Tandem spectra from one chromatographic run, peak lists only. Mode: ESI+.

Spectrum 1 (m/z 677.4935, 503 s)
Dominant, above 70% of base peak: m/z 677.496
Minor, 10-30%: m/z 674.465; 675.440; 675.493
Trace, below 10%: m/z 95.088; 163.113; 171.057; 184.081; 185.090; 199.096; 199.117; 227.139; 309.281; 339.318; 417.220; 421.208; 467.374; 674.113; 674.538; 674.949; 675.372; 675.951

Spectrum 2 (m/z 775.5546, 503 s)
Dominant, above 70% of base peak: m/z 775.550
Minor, 10-30%: m/z 771.515; 772.506; 773.492; 773.541
Trace, below 10%: m/z 99.081; 115.073; 117.089; 175.134; 177.110; 191.104; 275.206; 302.221; 314.273; 323.263; 505.338; 771.465; 771.574; 771.991; 772.034; 772.982; 774.005

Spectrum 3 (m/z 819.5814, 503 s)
Dominant, above 70% of base peak: m/z 819.582
Minor, 10-30%: m/z 815.536; 816.056; 816.516; 817.535
Trace, below 10%: m/z 117.094; 171.137; 177.111; 199.135; 215.128; 309.274; 310.291; 507.297; 641.440; 732.462; 812.036; 816.564; 816.614; 817.006; 817.608; 817.895; 818.035

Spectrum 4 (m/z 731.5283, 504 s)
Dominant, above 70% of base peak: m/z 731.528
Minor, 10-30%: m/z 729.511
Trace, below 10%: m/z 101.059; 200.127; 256.133; 267.165; 309.277; 310.283; 311.300; 337.237; 401.229; 453.409; 551.496; 711.574; 727.475; 727.529; 727.965; 728.473; 728.769; 729.455; 729.802; 729.966

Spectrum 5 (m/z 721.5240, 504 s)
Dominant, above 70% of base peak: m/z 721.522
Minor, 10-30%: m/z 719.413; 719.502
Trace, below 10%: m/z 117.094; 155.068; 199.135; 293.214; 309.278; 311.295; 349.201; 375.195; 401.263; 627.426; 635.423; 640.434; 704.575; 717.549; 717.970; 718.460; 718.561; 718.982; 720.020

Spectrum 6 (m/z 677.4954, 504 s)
Dominant, above 70% of base peak: m/z 677.492
Minor, 10-30%: m/z 675.384; 675.457
Trace, below 10%: m/z 111.085; 130.092; 199.093; 221.120; 221.152; 283.194; 299.190; 309.271; 320.195; 347.733; 418.230; 454.822; 493.385; 605.404; 658.463; 673.944; 674.407; 674.470; 674.952

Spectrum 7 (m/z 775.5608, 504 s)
Dominant, above 70% of base peak: m/z 775.554
Minor, 10-30%: m/z 771.513; 772.513; 773.499; 773.534
Trace, below 10%: m/z 101.062; 117.098; 175.135; 185.113; 186.126; 244.170; 283.256; 299.187; 323.260; 340.332; 389.239; 612.517; 679.472; 772.008; 772.601; 773.015; 773.995

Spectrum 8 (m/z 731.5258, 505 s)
Dominant, above 70% of base peak: m/z 731.528
Minor, 10-30%: m/z 729.513
Trace, below 10%: m/z 85.064; 117.089; 133.088; 175.112; 175.144; 199.133; 265.178; 283.266; 293.208; 309.280; 311.291; 393.205; 401.227; 697.565; 727.524; 727.968; 728.461; 728.527; 728.970; 729.945

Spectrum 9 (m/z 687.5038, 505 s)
Dominant, above 70% of base peak: m/z 687.502
Minor, 10-30%: m/z 685.487
Trace, below 10%: m/z 93.071; 175.117; 191.139; 225.041; 283.247; 285.005; 300.066; 360.033; 385.234; 404.260; 413.292; 445.125; 446.121; 466.908; 525.262; 667.523; 669.090; 671.502; 683.503; 684.521

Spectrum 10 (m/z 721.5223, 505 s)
Dominant, above 70% of base peak: m/z 721.519
Minor, 10-30%: m/z 719.408; 719.483; 719.529
Trace, below 10%: m/z 131.075; 172.074; 207.137; 221.016; 239.127; 265.255; 275.208; 309.279; 311.296; 339.324; 429.293; 445.290; 497.364; 717.534; 717.960; 718.494; 718.569; 718.988

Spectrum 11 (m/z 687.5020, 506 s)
Dominant, above 70% of base peak: m/z 687.503
Minor, 10-30%: m/z 685.488
Trace, below 10%: m/z 224.061; 239.150; 281.053; 283.266; 285.006; 309.278; 311.301; 355.070; 356.071; 371.101; 372.099; 373.103; 403.245; 448.111; 684.419; 684.483; 685.267; 685.409; 685.558; 685.939

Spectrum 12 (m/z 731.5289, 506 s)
Dominant, above 70% of base peak: m/z 731.527
Minor, 10-30%: m/z 729.507
Trace, below 10%: m/z 175.132; 199.119; 229.138; 275.200; 275.238; 301.209; 307.266; 311.300; 403.244; 403.269; 430.768; 603.370; 696.797; 727.952; 728.447; 728.495; 728.559; 728.961; 729.454; 729.981

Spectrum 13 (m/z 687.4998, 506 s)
Dominant, above 70% of base peak: m/z 687.502
Minor, 10-30%: m/z 685.492
Trace, below 10%: m/z 101.052; 117.090; 139.107; 188.154; 285.011; 339.324; 355.065; 355.209; 359.033; 371.103; 393.215; 433.212; 433.276; 445.113; 446.132; 684.431; 684.497; 684.961; 685.338; 685.964

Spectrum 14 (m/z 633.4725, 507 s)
Dominant, above 70% of base peak: m/z 633.468
Trace, below 10%: m/z 95.082; 107.078; 108.084; 123.119; 125.081; 147.118; 211.093; 232.096; 233.168; 235.130; 267.157; 309.275; 311.293; 391.716; 467.793; 564.390; 615.425; 630.430; 631.364; 631.447; 631.484

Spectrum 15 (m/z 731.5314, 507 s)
Dominant, above 70% of base peak: m/z 731.528
Minor, 10-30%: m/z 729.516
Trace, below 10%: m/z 135.083; 209.120; 283.271; 309.282; 327.201; 345.234; 375.204; 437.330; 675.082; 692.786; 727.464; 727.955; 728.483; 728.583; 728.808; 729.008; 729.228; 729.774; 729.949; 729.991

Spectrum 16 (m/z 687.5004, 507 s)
Dominant, above 70% of base peak: m/z 687.500
Minor, 10-30%: m/z 685.492
Trace, below 10%: m/z 89.062; 133.089; 160.116; 165.050; 175.138; 199.131; 227.125; 228.814; 258.901; 311.295; 325.263; 428.236; 429.244; 461.361; 509.298; 683.509; 684.485; 684.564; 685.296; 685.939

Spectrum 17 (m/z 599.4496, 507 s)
Dominant, above 70% of base peak: m/z 599.450
Trace, below 10%: m/z 82.068; 83.089; 108.084; 143.109; 184.076; 227.169; 255.214; 260.237; 261.124; 278.243; 319.189; 345.202; 433.341; 560.496; 561.497; 581.877; 582.460; 596.400; 596.489; 597.347; 597.427

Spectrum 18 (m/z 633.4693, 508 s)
Dominant, above 70% of base peak: m/z 633.471
Trace, below 10%: m/z 87.043; 155.069; 199.093; 204.153; 209.117; 227.073; 275.165; 291.849; 311.282; 322.960; 324.145; 335.197; 339.328; 630.386; 630.436; 630.479; 631.378; 631.442; 631.473; 631.527; 631.684

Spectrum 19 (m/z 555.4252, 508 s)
Dominant, above 70% of base peak: m/z 555.421
Trace, below 10%: m/z 89.063; 117.093; 198.125; 201.176; 233.174; 238.135; 243.129; 247.119; 250.258; 274.171; 296.265; 306.167; 372.150; 445.405; 537.533; 538.482; 552.080; 552.851; 553.234; 553.380; 553.889

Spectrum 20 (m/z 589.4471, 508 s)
Dominant, above 70% of base peak: m/z 589.442
Trace, below 10%: m/z 89.061; 102.067; 139.071; 175.131; 201.174; 237.213; 281.286; 307.189; 309.100; 309.275; 316.222; 337.274; 395.363; 410.286; 427.362; 543.370; 583.415; 586.397; 586.443; 587.383; 587.434

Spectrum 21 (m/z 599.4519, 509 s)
Dominant, above 70% of base peak: m/z 599.449
Trace, below 10%: m/z 89.057; 117.100; 137.130; 151.145; 173.133; 173.158; 186.126; 260.234; 261.230; 297.217; 302.930; 343.235; 345.197; 393.203; 411.377; 413.322; 560.502; 561.514; 596.410; 596.881; 597.425

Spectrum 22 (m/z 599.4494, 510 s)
Dominant, above 70% of base peak: m/z 599.449
Trace, below 10%: m/z 133.103; 157.084; 159.115; 166.130; 189.112; 199.152; 211.165; 231.199; 234.839; 255.130; 261.233; 309.260; 426.317; 560.507; 582.468; 596.390; 596.501; 596.943; 597.385; 597.434; 597.899

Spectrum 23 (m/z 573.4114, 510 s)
Dominant, above 70% of base peak: m/z 317.173; 571.455
Major, 30-70%: m/z 573.407
Minor, 10-30%: m/z 318.179; 339.325; 570.433
Trace, below 10%: m/z 81.068; 115.073; 124.086; 146.113; 260.238; 319.186; 352.771; 385.213; 394.231; 396.367; 529.897

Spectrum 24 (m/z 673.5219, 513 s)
Dominant, above 70% of base peak: m/z 673.522
Minor, 10-30%: m/z 417.224; 670.446; 671.493
Trace, below 10%: m/z 133.106; 135.115; 186.131; 201.074; 352.168; 418.232; 419.256; 423.368; 424.374; 443.294; 621.384; 623.392; 657.952; 669.493; 670.603; 670.643; 670.938; 671.337

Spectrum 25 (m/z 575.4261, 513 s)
Dominant, above 70% of base peak: m/z 317.172; 573.413; 575.430
Major, 30-70%: m/z 319.191
Minor, 10-30%: m/z 318.175; 320.189; 572.413
Trace, below 10%: m/z 99.078; 161.089; 224.170; 249.186; 264.212; 275.202; 318.149; 321.059; 339.244; 357.264; 365.332; 394.353; 560.512; 572.028; 572.336

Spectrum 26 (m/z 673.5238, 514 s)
Dominant, above 70% of base peak: m/z 673.521
Minor, 10-30%: m/z 417.222; 670.445; 670.495; 670.943; 671.443; 671.508
Trace, below 10%: m/z 81.074; 89.054; 186.126; 199.152; 214.146; 221.124; 232.068; 396.362; 403.245; 405.316; 411.351; 414.305; 425.370; 489.834; 527.387

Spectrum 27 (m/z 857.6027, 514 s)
Dominant, above 70% of base peak: m/z 857.594
Minor, 10-30%: m/z 309.275; 311.290; 854.563; 855.081; 855.586; 855.658; 856.038
Trace, below 10%: m/z 186.969; 239.167; 310.286; 337.227; 365.282; 653.447; 763.608; 774.514; 775.008; 776.525; 829.041; 853.544; 854.083; 854.482

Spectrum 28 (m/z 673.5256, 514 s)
Dominant, above 70% of base peak: m/z 673.522
Major, 30-70%: m/z 671.507
Minor, 10-30%: m/z 671.462
Trace, below 10%: m/z 124.093; 127.080; 149.099; 175.132; 177.095; 177.119; 244.162; 305.162; 305.202; 417.219; 419.250; 485.389; 525.828; 654.488; 670.441; 670.504; 670.932; 671.573; 671.935

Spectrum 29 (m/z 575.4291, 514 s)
Dominant, above 70% of base peak: m/z 317.172; 573.415; 575.424
Major, 30-70%: m/z 319.190
Minor, 10-30%: m/z 318.174; 320.191
Trace, below 10%: m/z 95.092; 117.069; 119.080; 131.083; 153.125; 201.066; 204.155; 244.227; 250.116; 321.243; 331.180; 338.299; 351.165; 393.362; 560.521; 572.427

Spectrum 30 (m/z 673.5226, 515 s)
Dominant, above 70% of base peak: m/z 673.524
Major, 30-70%: m/z 671.498
Minor, 10-30%: m/z 670.479; 671.443
Trace, below 10%: m/z 111.121; 133.078; 171.116; 175.133; 199.140; 205.124; 211.138; 227.125; 311.288; 364.259; 411.354; 416.325; 417.225; 423.372; 670.440; 670.889; 671.395; 671.944

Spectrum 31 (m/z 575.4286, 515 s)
Dominant, above 70% of base peak: m/z 319.185; 573.410; 575.426
Major, 30-70%: m/z 317.171
Minor, 10-30%: m/z 318.171; 320.186
Trace, below 10%: m/z 101.068; 146.113; 171.134; 197.087; 243.222; 259.161; 296.237; 298.289; 309.290; 396.714; 407.271; 436.291; 572.369; 572.412; 572.865; 572.901

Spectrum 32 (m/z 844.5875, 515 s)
Dominant, above 70% of base peak: m/z 844.579
Minor, 10-30%: m/z 840.538; 840.590; 841.533; 841.599; 842.044; 842.514; 842.605; 843.049
Trace, below 10%: m/z 124.095; 151.062; 176.143; 207.142; 231.064; 233.208; 288.136; 418.801; 613.435; 677.479; 763.495; 782.522; 840.197

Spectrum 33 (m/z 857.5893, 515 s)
Dominant, above 70% of base peak: m/z 857.599
Major, 30-70%: m/z 855.564
Minor, 10-30%: m/z 853.538; 853.579; 854.551; 854.600; 856.059
Trace, below 10%: m/z 121.075; 137.096; 139.084; 155.116; 191.064; 199.134; 343.238; 351.199; 602.354; 605.371; 681.434; 843.523; 854.022; 855.018; 855.280

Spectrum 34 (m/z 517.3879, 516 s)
Dominant, above 70% of base peak: m/z 517.385
Major, 30-70%: m/z 233.117
Minor, 10-30%: m/z 515.385
Trace, below 10%: m/z 109.099; 137.134; 153.127; 177.027; 179.903; 203.103; 214.162; 235.015; 235.216; 252.154; 259.127; 263.157; 363.234; 365.174; 462.317; 463.250; 479.397; 509.507; 515.342

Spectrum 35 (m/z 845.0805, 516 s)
Dominant, above 70% of base peak: m/z 845.082
Major, 30-70%: m/z 843.557
Minor, 10-30%: m/z 841.536; 841.580; 842.106; 842.545; 842.593
Trace, below 10%: m/z 189.112; 209.111; 279.212; 309.275; 323.260; 347.216; 441.358; 601.382; 707.452; 757.480; 763.504; 797.011; 842.040; 842.510; 843.495

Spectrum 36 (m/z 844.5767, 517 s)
Dominant, above 70% of base peak: m/z 844.582
Minor, 10-30%: m/z 841.551; 841.598
Trace, below 10%: m/z 99.087; 215.125; 253.098; 309.283; 319.190; 360.897; 463.270; 475.280; 505.329; 607.383; 783.883; 799.459; 840.520; 840.598; 841.031; 841.690; 842.036; 842.607; 843.035

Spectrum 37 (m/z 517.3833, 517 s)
Dominant, above 70% of base peak: m/z 517.381
Major, 30-70%: m/z 233.114
Minor, 10-30%: m/z 235.129; 515.410
Trace, below 10%: m/z 123.121; 137.097; 165.092; 192.137; 217.134; 221.121; 225.152; 247.150; 251.143; 261.144; 263.255; 310.143; 382.348; 383.402; 400.910; 455.406; 481.287; 515.357

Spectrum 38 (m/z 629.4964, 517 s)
Dominant, above 70% of base peak: m/z 629.497
Minor, 10-30%: m/z 627.474
Trace, below 10%: m/z 139.078; 174.140; 185.135; 231.216; 233.812; 328.203; 345.195; 355.304; 377.270; 389.250; 409.338; 412.370; 421.387; 576.899; 609.542; 610.533; 626.430; 626.499; 626.928; 627.272

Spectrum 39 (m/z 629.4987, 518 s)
Dominant, above 70% of base peak: m/z 629.498
Minor, 10-30%: m/z 626.463; 627.479
Trace, below 10%: m/z 117.090; 135.115; 166.134; 173.150; 181.106; 213.138; 244.167; 263.232; 315.161; 375.210; 393.220; 411.367; 446.313; 475.268; 612.900; 625.922; 626.900; 627.413; 627.928

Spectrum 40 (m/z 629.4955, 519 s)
Dominant, above 70% of base peak: m/z 629.496
Minor, 10-30%: m/z 627.487
Trace, below 10%: m/z 87.095; 153.130; 156.108; 163.153; 195.804; 233.155; 248.167; 272.709; 277.111; 303.235; 328.297; 389.235; 455.333; 474.349; 477.854; 618.968; 626.397; 626.452; 626.936; 627.397

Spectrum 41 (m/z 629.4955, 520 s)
Dominant, above 70% of base peak: m/z 629.497
Minor, 10-30%: m/z 627.479
Trace, below 10%: m/z 123.119; 169.027; 259.216; 278.261; 329.326; 343.223; 348.190; 349.260; 403.237; 438.384; 470.345; 495.827; 563.420; 592.460; 625.925; 626.372; 626.479; 626.802; 627.262; 627.412

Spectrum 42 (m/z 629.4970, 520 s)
Dominant, above 70% of base peak: m/z 629.494
Major, 30-70%: m/z 627.481
Trace, below 10%: m/z 109.061; 137.055; 145.099; 147.113; 149.075; 177.134; 185.133; 200.054; 253.842; 282.211; 325.085; 331.241; 345.205; 428.346; 611.463; 626.430; 626.929; 627.260; 627.300; 627.395

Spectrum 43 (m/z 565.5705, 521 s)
Dominant, above 70% of base peak: m/z 282.281; 310.311; 565.570
Minor, 10-30%: m/z 87.042; 281.299; 283.280; 299.325; 327.348; 399.329; 562.421; 563.411; 563.468
Trace, below 10%: m/z 219.142; 243.152; 284.277; 309.338; 325.265; 380.137; 409.336; 437.271; 440.798; 442.343

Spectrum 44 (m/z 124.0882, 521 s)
Dominant, above 70% of base peak: m/z 124.087
Trace, below 10%: m/z 83.059; 107.086

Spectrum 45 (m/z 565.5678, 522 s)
Dominant, above 70% of base peak: m/z 282.278; 565.572
Major, 30-70%: m/z 310.311
Minor, 10-30%: m/z 281.293; 283.282; 285.204; 311.314; 563.390
Trace, below 10%: m/z 95.085; 130.068; 145.103; 186.128; 215.091; 285.120; 299.295; 302.306; 381.354; 467.369; 496.809; 546.484; 563.455; 563.544

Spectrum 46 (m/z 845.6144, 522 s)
Dominant, above 70% of base peak: m/z 843.581
Major, 30-70%: m/z 842.553; 844.067
Minor, 10-30%: m/z 115.070; 188.104; 307.261; 308.267; 351.174; 380.304; 621.295; 675.469; 693.468; 718.923; 730.743; 758.492; 765.477; 841.574; 842.010; 842.058; 842.111; 843.041; 843.760

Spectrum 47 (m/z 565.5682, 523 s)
Dominant, above 70% of base peak: m/z 310.312; 565.562
Major, 30-70%: m/z 282.279
Minor, 10-30%: m/z 283.287; 285.207; 299.314; 309.323; 327.343; 563.337; 563.377
Trace, below 10%: m/z 101.064; 157.105; 157.127; 246.152; 281.310; 282.197; 311.193; 311.307; 328.339; 425.400; 562.431; 563.422

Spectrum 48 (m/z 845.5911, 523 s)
Dominant, above 70% of base peak: m/z 845.595
Minor, 10-30%: m/z 842.512; 842.572; 843.568; 844.072
Trace, below 10%: m/z 206.124; 215.130; 237.138; 283.261; 487.319; 533.404; 543.362; 645.425; 673.468; 694.420; 757.490; 783.028; 784.996; 841.576; 842.028; 842.072; 843.045

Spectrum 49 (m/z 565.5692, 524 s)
Dominant, above 70% of base peak: m/z 282.277; 310.312; 565.566
Minor, 10-30%: m/z 281.295; 283.286; 299.305; 311.318; 327.344; 563.428
Trace, below 10%: m/z 141.131; 143.107; 181.050; 193.196; 284.274; 285.203; 309.332; 333.202; 371.259; 526.489; 548.445; 563.314; 563.397

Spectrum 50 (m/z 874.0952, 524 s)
Dominant, above 70% of base peak: m/z 874.106
Major, 30-70%: m/z 309.279; 870.078; 871.580; 871.634; 872.545
Minor, 10-30%: m/z 120.086; 137.107; 166.129; 283.266; 307.271; 331.890; 485.264; 505.337; 707.454; 788.497; 859.042; 870.230; 870.626; 871.054; 872.059; 872.118

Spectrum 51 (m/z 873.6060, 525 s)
Dominant, above 70% of base peak: m/z 873.601
Major, 30-70%: m/z 870.076
Minor, 10-30%: m/z 869.601; 870.578; 871.079; 871.558; 872.102
Trace, below 10%: m/z 115.051; 215.132; 253.158; 307.265; 309.275; 310.282; 311.291; 425.270; 508.192; 588.358; 593.645; 722.474; 766.498; 790.518; 811.767

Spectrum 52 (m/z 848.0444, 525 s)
Dominant, above 70% of base peak: m/z 844.582; 845.600
Major, 30-70%: m/z 845.090
Minor, 10-30%: m/z 101.061; 199.130; 233.171; 309.281; 761.984; 844.188; 845.981; 846.042
Trace, below 10%: m/z 117.090; 135.117; 171.143; 251.097; 267.841; 297.240; 310.282; 396.234; 844.078; 844.663; 846.481

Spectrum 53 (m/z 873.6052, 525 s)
Dominant, above 70% of base peak: m/z 873.605
Major, 30-70%: m/z 869.567; 870.078; 871.612
Minor, 10-30%: m/z 307.273; 309.280; 870.595; 871.064; 871.126
Trace, below 10%: m/z 113.124; 215.117; 310.218; 310.291; 371.213; 608.885; 717.533; 788.004; 795.532; 818.222; 837.099; 869.259; 870.202

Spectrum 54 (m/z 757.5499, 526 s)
Dominant, above 70% of base peak: m/z 757.541
Minor, 10-30%: m/z 307.264; 754.481; 754.538; 755.499; 755.560; 755.988
Trace, below 10%: m/z 89.058; 195.099; 199.133; 216.134; 263.238; 401.224; 412.357; 418.227; 501.282; 531.407; 564.369; 753.500; 753.551; 754.604; 755.018

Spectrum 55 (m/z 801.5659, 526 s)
Dominant, above 70% of base peak: m/z 801.572
Minor, 10-30%: m/z 309.281; 798.543; 798.591; 799.522; 799.584
Trace, below 10%: m/z 129.061; 215.144; 304.192; 307.268; 322.266; 333.153; 367.128; 464.967; 491.310; 517.308; 523.224; 561.324; 635.452; 797.522; 798.014; 799.999

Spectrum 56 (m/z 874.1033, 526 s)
Dominant, above 70% of base peak: m/z 874.101
Major, 30-70%: m/z 870.567; 871.614; 872.603
Minor, 10-30%: m/z 869.585; 870.063; 871.075
Trace, below 10%: m/z 117.092; 149.095; 175.128; 195.170; 224.170; 244.170; 308.266; 309.277; 311.304; 404.234; 780.518; 787.078; 791.033; 860.042; 872.100

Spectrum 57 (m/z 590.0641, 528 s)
Dominant, above 70% of base peak: m/z 587.546; 590.062
Major, 30-70%: m/z 307.188; 587.441; 588.547
Minor, 10-30%: m/z 178.170; 230.151; 233.177; 247.165; 267.122; 281.161; 289.222; 311.289; 317.176; 415.944; 496.392; 588.406
Trace, below 10%: m/z 255.128; 290.958; 447.289; 489.209; 587.401

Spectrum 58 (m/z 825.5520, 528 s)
Dominant, above 70% of base peak: m/z 825.547
Major, 30-70%: m/z 309.278
Minor, 10-30%: m/z 87.045; 101.059; 215.119; 233.177; 243.212; 307.276; 311.300; 554.372; 575.373; 805.527; 813.027; 821.545; 821.607; 821.862; 822.477; 822.526; 823.029; 823.544; 823.637; 824.043

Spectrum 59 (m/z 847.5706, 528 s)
Dominant, above 70% of base peak: m/z 845.591; 847.568
Major, 30-70%: m/z 844.590
Minor, 10-30%: m/z 117.088; 307.266; 323.258; 344.177; 391.206; 703.470; 760.001; 766.490; 843.517; 843.613; 844.068; 844.540; 844.881; 845.049; 846.024
Trace, below 10%: m/z 311.286; 583.357; 759.508; 845.280

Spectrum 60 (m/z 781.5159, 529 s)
Dominant, above 70% of base peak: m/z 781.515
Major, 30-70%: m/z 779.509; 779.557; 780.002
Minor, 10-30%: m/z 109.100; 184.079; 255.177; 283.278; 286.861; 307.269; 309.277; 411.371; 495.323; 766.693; 774.503; 777.548; 778.531; 778.809
Trace, below 10%: m/z 165.121; 187.159; 541.278; 778.896

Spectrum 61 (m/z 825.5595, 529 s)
Dominant, above 70% of base peak: m/z 309.279; 821.625; 823.596
Major, 30-70%: m/z 101.062; 125.098; 175.136; 205.188; 215.129; 265.166; 307.256; 310.279; 737.981; 746.492; 767.671; 781.013; 787.244; 821.538; 822.027; 822.529; 822.986; 824.022
Minor, 10-30%: m/z 540.345

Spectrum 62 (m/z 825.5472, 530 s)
Dominant, above 70% of base peak: m/z 825.545
Minor, 10-30%: m/z 191.108; 207.137; 224.026; 305.873; 307.266; 309.262; 310.289; 464.390; 569.316; 627.407; 679.458; 743.984; 744.492; 773.829; 821.514; 821.579; 822.025; 822.547; 823.572; 824.040
Trace, below 10%: m/z 742.516

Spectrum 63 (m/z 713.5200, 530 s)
Dominant, above 70% of base peak: m/z 713.514
Major, 30-70%: m/z 711.515
Minor, 10-30%: m/z 121.088; 142.079; 151.145; 175.132; 186.117; 208.143; 279.165; 283.258; 289.169; 307.264; 309.267; 504.275; 530.356; 667.112; 686.426; 709.965; 710.469; 711.457; 711.991
Trace, below 10%: m/z 108.085
